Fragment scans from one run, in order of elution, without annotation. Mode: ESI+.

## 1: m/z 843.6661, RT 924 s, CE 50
{654.359;100,767.443;69}

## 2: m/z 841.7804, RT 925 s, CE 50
{654.357;100,767.445;61,655.365;56,553.311;46,637.337;45,772.424;44,820.479;40,768.446;39,693.385;32,467.188;30,749.441;30,554.286;30,400.159;29,821.480;25,813.417;25,656.364;24,696.385;24,441.191;23,839.454;22,524.241;21,607.354;19,417.215;19}

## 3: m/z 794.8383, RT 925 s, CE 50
{228.422;100,110.072;70,84.862;59}

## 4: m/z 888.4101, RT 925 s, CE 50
{110.071;100,129.102;47,348.706;37,120.081;34,123.856;30}

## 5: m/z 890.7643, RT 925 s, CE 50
{654.359;100,767.438;93,553.309;41,655.363;35,768.450;34,866.506;34,772.425;32,656.370;32,795.415;31,820.485;27,467.188;27,867.502;25,417.214;25,775.435;24,749.438;24,773.420;23,546.257;22,637.338;22,772.927;22,693.387;22,813.425;22,806.430;22}

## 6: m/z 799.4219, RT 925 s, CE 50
{654.358;100,585.013;64}

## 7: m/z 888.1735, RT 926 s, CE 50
{684.566;100,481.951;100}

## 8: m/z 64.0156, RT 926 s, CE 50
{47.797;100,52.052;100,46.246;98,47.629;97,44.513;94,53.785;93,43.373;92,45.544;90,53.678;89,46.396;87,54.084;86,51.451;84,43.584;84,49.777;83,42.832;83,55.810;81,55.823;80,48.029;75,60.969;71,41.950;71}

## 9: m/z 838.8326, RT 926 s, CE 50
{110.071;100,129.102;50,120.081;36,615.830;28,254.302;25}

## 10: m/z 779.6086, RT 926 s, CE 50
{417.916;100,734.724;99,582.470;98,734.100;98,507.234;94,647.423;94,435.844;94,650.268;93,643.864;91,466.882;88,434.422;87,774.820;86,452.605;86,757.763;84,405.993;79}

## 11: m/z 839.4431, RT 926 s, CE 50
{110.071;100,129.102;42,136.076;28,239.770;20}

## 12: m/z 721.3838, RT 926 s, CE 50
{721.149;100,1434.641;74}

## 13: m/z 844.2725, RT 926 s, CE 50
{553.311;100,654.358;100,637.354;99,834.003;88,467.201;75,545.515;71}

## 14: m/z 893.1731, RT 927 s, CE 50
{767.437;100,785.406;55,725.620;52,512.288;50,654.364;48}

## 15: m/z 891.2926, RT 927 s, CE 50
{654.356;100,767.447;90,820.482;63,553.311;59,866.504;59,773.427;52,768.442;50,497.216;43,655.359;42,813.415;41,637.335;36,476.259;36,772.425;35,484.286;35,466.279;34,749.451;32,656.363;32,887.482;32,867.507;31,750.444;30,524.250;30,445.207;30}

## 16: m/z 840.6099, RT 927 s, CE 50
{767.440;100,654.357;79,656.366;54,467.188;51,820.493;45,772.422;42,768.429;38,637.324;36,664.341;36,554.298;33,453.217;31}

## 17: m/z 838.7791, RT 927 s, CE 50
{110.071;100,120.081;55,139.087;33,276.166;32,174.108;30}

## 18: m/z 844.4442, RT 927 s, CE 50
{654.352;100,808.188;84,492.342;80,480.185;79,652.844;79,591.443;77,624.260;77,711.369;77,565.484;75,717.059;73,486.010;73,410.049;72,447.289;71,471.039;70,578.844;70,805.579;69,600.305;69,544.703;69,609.290;67,718.057;66}

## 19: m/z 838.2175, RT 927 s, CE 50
{110.071;100,228.423;69,382.783;46}

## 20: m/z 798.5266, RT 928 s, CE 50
{771.035;100}

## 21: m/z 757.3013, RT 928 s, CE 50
{655.369;100,488.258;89,459.656;89}

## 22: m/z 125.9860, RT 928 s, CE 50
{108.045;100,84.960;56,66.066;40,44.974;38,91.927;34}

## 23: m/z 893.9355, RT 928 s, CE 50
{553.308;100,866.503;64,467.191;58,525.367;54}

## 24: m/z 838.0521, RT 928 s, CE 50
{469.488;100}

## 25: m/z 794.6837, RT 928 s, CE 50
{119.036;100,94.030;96,110.072;91,248.920;88,265.213;86}

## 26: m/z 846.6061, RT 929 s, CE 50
{586.228;100,500.648;92}

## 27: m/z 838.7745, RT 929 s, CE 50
{3326.673;100,3312.302;96,1083.207;76}

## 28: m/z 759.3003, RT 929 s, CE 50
{693.405;100,558.137;84,442.101;78}

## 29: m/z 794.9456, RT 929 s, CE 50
{622.017;100,110.071;99,673.450;96,695.901;82,254.020;80}

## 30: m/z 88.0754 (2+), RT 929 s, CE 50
{88.076;100,70.065;68,43.018;29,43.054;13,71.049;13,49.122;10}

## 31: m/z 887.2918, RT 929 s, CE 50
{110.072;100,129.102;39,241.295;27,450.220;27,162.892;26,387.465;26}

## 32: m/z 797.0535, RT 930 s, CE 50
{654.358;100,767.448;79,553.309;54,768.447;48,467.185;44,655.361;44,656.368;36,637.326;34,524.250;32,449.252;32,772.426;29,749.445;28,708.345;28,693.384;26,736.393;26,662.366;24,554.298;24,726.385;23,696.395;21,772.931;21,572.279;20,759.288;19}

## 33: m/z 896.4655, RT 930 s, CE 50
{654.353;100,757.458;64}

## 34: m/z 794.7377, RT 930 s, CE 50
{110.072;100,84.081;84,405.450;71,133.040;65,153.903;65}

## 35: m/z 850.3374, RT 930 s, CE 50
{426.481;100}

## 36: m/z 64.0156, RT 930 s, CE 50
{45.377;100,44.300;95,55.457;91,44.868;90,47.808;86,51.975;83,49.700;83,52.814;82,40.276;82,43.191;81,43.387;81,55.783;78,56.483;78,46.607;77,59.408;77,53.029;75,48.980;69}

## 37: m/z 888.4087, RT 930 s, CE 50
{110.071;100,129.102;61,120.081;35,297.492;29}

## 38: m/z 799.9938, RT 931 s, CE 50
{800.053;100,1282.102;43,866.513;39,968.579;34,2510.505;33}

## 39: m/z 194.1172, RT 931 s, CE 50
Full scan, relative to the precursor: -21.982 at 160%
{135.044;100,194.118;51,58.065;23,55.116;17,52.102;16,50.302;16,53.859;16,142.564;15,53.863;15,80.405;14}

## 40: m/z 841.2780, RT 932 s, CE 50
{767.438;100,654.356;99,553.311;56,467.191;46,772.428;36,637.331;34,749.441;34,813.425;34,655.360;34,768.446;33,538.229;32,772.924;30,820.482;29,693.386;27,546.256;27,656.369;26,554.283;25,621.346;25,773.427;24,524.245;24,821.480;24,791.419;23}

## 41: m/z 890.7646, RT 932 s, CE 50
{654.356;100,767.442;83,553.310;50,768.443;39,467.188;33,749.445;32,839.449;32,637.332;31,772.426;30,655.365;29,866.514;29,726.382;25,820.490;25,693.384;25,400.161;24,813.417;24,546.258;24,484.288;23,867.513;21,449.257;20,428.248;19,497.218;19}

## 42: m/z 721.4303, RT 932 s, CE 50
{717.477;100,620.833;59,522.722;57}

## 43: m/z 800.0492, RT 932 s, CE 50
{769.883;100,668.948;86}

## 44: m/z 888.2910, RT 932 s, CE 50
{110.071;100,120.081;36,129.103;32,163.889;31,93.044;29,571.260;29,314.362;26}

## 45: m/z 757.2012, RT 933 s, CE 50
{654.359;100,553.310;93,482.721;78,655.368;66,451.299;63,479.623;60}

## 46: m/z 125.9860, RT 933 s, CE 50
{108.045;100,58.534;46,71.731;45,117.161;45,105.448;41}

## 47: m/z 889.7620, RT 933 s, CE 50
{850.519;100,676.381;79,554.276;76,866.527;76,595.214;75}

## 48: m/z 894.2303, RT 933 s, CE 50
{654.354;100,773.427;81,540.221;64}

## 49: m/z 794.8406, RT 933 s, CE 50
{94.259;100,313.168;92,228.424;90,162.540;86,111.446;84}

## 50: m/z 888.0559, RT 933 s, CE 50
{110.071;100,129.102;41,883.811;32,130.012;26,128.105;26,409.469;25}

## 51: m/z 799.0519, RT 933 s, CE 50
{772.410;100}

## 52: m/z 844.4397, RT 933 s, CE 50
{767.450;100,535.263;70,639.299;63}

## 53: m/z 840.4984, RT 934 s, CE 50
{767.445;100,654.363;80,682.381;65,516.299;64}

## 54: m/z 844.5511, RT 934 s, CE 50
{654.360;100,427.444;90}

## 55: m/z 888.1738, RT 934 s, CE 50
{110.071;100,120.081;27,241.805;18,103.910;18}

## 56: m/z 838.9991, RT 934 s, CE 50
{110.071;100,120.081;47,129.102;38,136.076;37,103.054;30,105.845;28,157.960;27}

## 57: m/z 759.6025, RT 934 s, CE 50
{655.370;100}

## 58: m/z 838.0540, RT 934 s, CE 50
{110.072;100,138.477;51,251.930;47,114.473;44,134.941;42}

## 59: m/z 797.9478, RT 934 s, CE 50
{767.449;100}

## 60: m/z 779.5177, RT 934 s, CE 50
{1091.998;100,3208.958;97,1614.298;90}

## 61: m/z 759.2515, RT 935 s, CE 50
{553.314;100,607.327;92,458.695;91,433.676;84}

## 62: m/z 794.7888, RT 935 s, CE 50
{110.072;100,84.080;58,131.027;54,274.209;51,354.870;42}

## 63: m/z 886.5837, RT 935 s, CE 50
{110.071;100,120.081;63,129.102;32,329.931;19}

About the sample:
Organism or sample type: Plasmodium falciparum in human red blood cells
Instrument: Thermo Orbitrap Exploris 240
Dose: 41 µM
Time: 12 h
Health: infected
Strain: PfD7-GFP
Material: red blood cells
Sample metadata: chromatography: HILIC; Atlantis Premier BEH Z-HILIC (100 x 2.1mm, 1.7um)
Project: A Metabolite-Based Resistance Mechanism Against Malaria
